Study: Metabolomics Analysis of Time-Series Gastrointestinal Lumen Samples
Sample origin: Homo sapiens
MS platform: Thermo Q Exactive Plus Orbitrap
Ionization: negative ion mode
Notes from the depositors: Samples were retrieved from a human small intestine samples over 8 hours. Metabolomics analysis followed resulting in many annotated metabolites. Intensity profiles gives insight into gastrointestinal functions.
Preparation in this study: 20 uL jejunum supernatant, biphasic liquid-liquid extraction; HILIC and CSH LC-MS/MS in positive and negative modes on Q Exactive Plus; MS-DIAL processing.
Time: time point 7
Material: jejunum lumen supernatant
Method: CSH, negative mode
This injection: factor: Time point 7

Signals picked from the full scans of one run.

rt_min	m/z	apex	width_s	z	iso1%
6.29	464.3287	2.5e5	6	-	-
6.29	288.9077	2.4e5	32	-	-
6.29	394.2616	2.2e5	5	-	-
6.29	298.1291	1.9e5	5	-	-
6.29	220.0190	1.7e5	8	-	-
6.29	297.9966	1.5e5	4	-	-
6.29	115.9191	1.3e5	4	-	-
6.29	776.4966	1.3e5	3	-	-
6.29	786.5262	1.3e5	4	-	-
6.30	331.2662	3.5e5	14	1	18
6.30	469.2643	2.4e5	10	1	18
6.30	492.3611	2.0e5	3	-	-
6.30	409.4038	1.9e5	4	-	-
6.30	155.9454	1.5e5	9	-	-
6.30	445.3525	1.3e5	5	-	-
6.30	577.4130	1.2e5	3	-	-
6.31	176.9479	2.7e5	23	-	-
6.31	370.2427	1.8e5	6	-	-
6.31	882.5441	1.4e5	3	-	-
6.31	287.9932	9.1e4	4	-	-
6.32	210.9304	3.3e5	46	-	-
6.32	212.1350	3.1e5	3	-	-
6.32	212.0959	2.8e5	11	-	-
6.32	262.0201	2.2e5	11	-	-
6.32	311.1677	2.0e5	9	-	-
6.32	116.9269	1.3e5	3	-	-
6.32	156.9795	1.1e5	6	-	-
6.32	269.0876	1.1e5	8	-	-
6.33	212.9264	3.4e5	7	-	-
6.33	292.9450	9.9e4	10	-	-
6.33	211.2259	2.5e5	2	-	-
6.34	156.9418	1.9e5	8	-	-
6.35	138.0181	9.6e4	5	-	-
6.35	171.1013	1.2e5	4	-	-
6.36	281.2477	1.6e5	4	-	-
6.36	215.0811	1.0e5	5	-	-
6.37	135.0342	3.0e5	19	-	-
6.37	642.5320	1.4e5	3	-	-
6.37	600.5114	4.5e5	4	1	45
6.37	545.5376	2.2e5	4	-	-
6.37	628.5466	1.1e5	4	1	44
6.37	414.8855	1.1e5	2	-	-
6.39	624.5555	1.5e5	3	-	-
6.39	404.8961	1.3e5	4	-	-
6.39	213.1357	1.6e5	7	-	-
6.40	213.1325	1.5e5	3	-	-
6.40	300.9111	1.2e5	3	-	-
6.40	434.3375	7.8e4	3	-	-
6.41	215.0811	1.1e5	3	-	-
6.42	276.9419	9.0e4	5	-	-
6.42	269.2478	1.2e5	2	-	-
6.42	211.0661	9.1e4	2	-	-
6.43	212.1026	1.4e5	4	-	-
6.43	934.6643	1.0e5	3	-	-
6.43	264.0155	9.6e4	4	-	-
6.44	139.0055	3.5e5	5	-	-
6.44	358.9448	1.5e5	6	-	-
6.45	156.9419	1.6e5	3	-	-
6.46	387.0250	1.2e5	7	-	-
6.46	486.8983	9.7e4	6	-	-
6.47	507.3744	1.2e5	2	-	-
6.47	705.5513	9.2e4	4	-	-
6.47	292.8904	2.2e5	27	-	-
6.47	212.0994	1.8e5	5	-	-
6.48	116.9270	1.2e5	2	-	-
6.48	370.8674	1.1e5	2	-	-
6.48	455.0124	9.6e4	8	-	-
6.48	336.9087	1.1e5	9	-	-
6.48	142.0395	9.7e4	5	-	-
6.49	212.1268	7.6e5	4	-	-
6.49	216.0760	9.5e4	3	-	-
6.50	344.9782	1.1e5	5	-	-
6.50	211.0661	8.5e4	11	-	-
6.51	146.9644	1.1e5	2	-	-
6.51	391.2723	8.5e4	28	-	-
6.52	139.0054	2.9e5	10	-	-
6.52	211.2259	1.9e5	2	-	-
6.52	212.1039	1.2e5	2	-	-
6.53	374.8935	1.1e5	1	-	-
6.53	118.0282	1.7e5	26	-	-
6.53	137.0258	1.2e5	2	-	-
6.54	213.0885	1.6e5	3	-	-
6.54	344.9294	1.3e5	5	-	-
6.55	148.1116	1.7e5	4	-	-
6.55	199.1692	1.1e5	5	-	-
6.55	829.6589	1.1e5	3	-	-
6.56	864.6313	2.5e5	5	1	42
6.57	412.9164	8.5e4	9	-	-
6.57	212.0994	2.3e5	5	-	-
6.57	828.6554	2.0e5	5	-	-
6.57	888.6765	1.3e5	4	1	37
6.57	119.0235	9.8e4	6	-	-
6.57	215.0669	8.4e4	9	-	-
6.60	137.0257	1.1e5	2	-	-
6.61	599.5271	3.8e5	3	1	44
6.61	530.4645	3.0e5	4	-	-
6.62	623.5716	1.7e5	3	-	-
6.62	602.5276	1.1e5	5	-	-
6.62	626.5459	9.7e4	3	-	-
6.62	609.5561	9.3e4	3	-	-
6.63	529.4609	7.5e5	4	-	-
6.63	624.5754	1.2e5	4	-	-
6.63	409.2435	1.1e5	1	-	-
6.63	215.0808	1.0e5	2	-	-
6.64	129.0905	1.0e5	10	-	-
6.66	418.9119	1.0e5	6	-	-
6.67	284.2668	1.5e5	4	-	-
6.67	233.9230	1.4e5	4	-	-
6.67	358.9451	1.3e5	3	-	-
6.67	455.0123	9.1e4	8	-	-
6.67	215.0808	7.7e4	3	-	-
6.68	424.4231	1.7e5	4	-	-
6.68	508.3481	1.0e5	19	-	-
6.69	292.8905	1.8e5	17	-	-
6.70	137.0259	1.3e5	6	-	-
6.70	242.9843	1.0e5	2	-	-
6.70	374.8935	9.4e4	4	-	-
6.71	423.4196	5.1e5	4	-	-
6.71	116.9709	2.3e5	6	-	-
6.71	396.9292	1.3e5	5	-	-
6.72	213.0221	1.5e5	3	-	-
6.72	157.0142	9.1e4	3	-	-
6.72	234.9198	2.3e5	18	-	-
6.72	212.0450	1.5e5	2	-	-
6.72	322.9474	9.6e4	6	-	-
6.73	688.5635	3.6e5	5	-	-
6.74	652.5869	1.1e5	3	-	-
6.74	211.0660	9.8e4	16	-	-
6.75	213.0887	1.5e5	2	-	-
6.76	689.5669	1.4e5	5	-	-
6.76	119.9454	8.8e4	5	-	-
6.76	137.0258	1.4e5	3	-	-
6.76	690.5619	1.2e5	5	-	-
6.77	171.1376	1.7e5	7	-	-
6.78	212.0210	6.9e5	2	-	-
6.79	393.2941	1.7e5	3	-	-
6.80	212.1340	7.1e5	2	-	-
6.80	212.9268	3.4e5	2	-	-
6.80	211.2256	3.2e5	3	-	-
6.80	171.0185	9.4e4	3	-	-
6.81	135.0343	2.0e5	4	-	-
6.81	316.1029	1.4e5	8	-	-
6.81	845.6727	1.0e5	4	-	-
6.81	409.2438	9.5e4	4	-	-
6.82	334.1056	1.1e5	5	-	-
6.83	212.0482	2.4e5	6	-	-
6.83	619.4599	1.4e5	4	-	-
6.83	412.9163	1.1e5	3	-	-
6.84	143.1062	3.0e5	34	-	-
6.84	393.2831	2.3e5	12	-	-
6.84	298.1290	2.1e5	7	-	-
6.84	137.0260	1.4e5	3	-	-
6.84	482.3318	1.3e5	2	-	-
6.84	287.9934	7.3e4	10	-	-
6.85	491.3577	7.0e5	6	1	41
6.85	132.3651	3.7e5	4	-	-
6.85	211.2262	3.2e5	2	-	-
6.85	449.3112	2.6e5	8	-	-
6.85	132.3682	1.9e5	4	-	-
6.85	325.1833	1.7e5	4	-	-
6.85	213.0201	1.6e5	21	-	-
6.85	507.3740	1.6e5	5	-	-
6.85	132.6160	1.4e5	4	-	-
6.85	434.3372	1.1e5	5	-	-
6.85	344.1343	2.0e5	7	-	-
6.85	439.2820	2.0e5	6	-	-
6.85	483.3264	1.7e5	6	-	-
6.85	213.1359	1.6e5	8	-	-
6.85	420.3217	1.2e5	4	-	-
6.85	132.6189	6.7e4	3	-	-
6.86	577.4125	1.8e5	3	-	-
6.86	382.9141	1.2e5	9	-	-
6.86	297.1520	7.0e4	11	-	-
6.87	532.4705	3.7e5	4	-	-
6.87	230.0479	1.9e5	7	-	-
6.87	529.2421	1.2e5	4	-	-
6.87	842.6703	6.4e5	6	1	59
6.87	902.6921	4.3e5	5	1	68
6.87	212.0516	2.7e5	8	-	-
6.87	507.5131	1.6e5	2	-	-
6.87	450.3131	1.3e5	5	-	-
6.87	578.4147	1.2e5	3	-	-
6.87	116.0238	7.4e4	22	-	-
6.87	359.1525	7.3e4	4	-	-
6.88	139.0055	4.3e5	10	-	-
6.88	391.2726	9.2e4	14	-	-
6.89	370.2427	1.4e5	5	-	-
6.89	834.6198	1.1e5	3	-	-
6.90	226.0898	1.2e5	4	-	-
6.90	904.6988	1.1e5	4	-	-
6.90	878.6473	6.2e5	6	1	52
6.90	135.0343	2.5e5	13	-	-
6.91	844.6763	1.2e5	3	-	-
6.91	215.0809	9.4e4	3	-	-
6.92	292.9449	1.0e5	6	-	-
6.92	418.9116	1.2e5	4	-	-
6.95	269.2480	9.8e4	5	-	-
6.95	210.9304	2.6e5	24	-	-
6.95	212.0436	1.5e5	6	-	-
6.96	240.9446	1.1e5	5	-	-
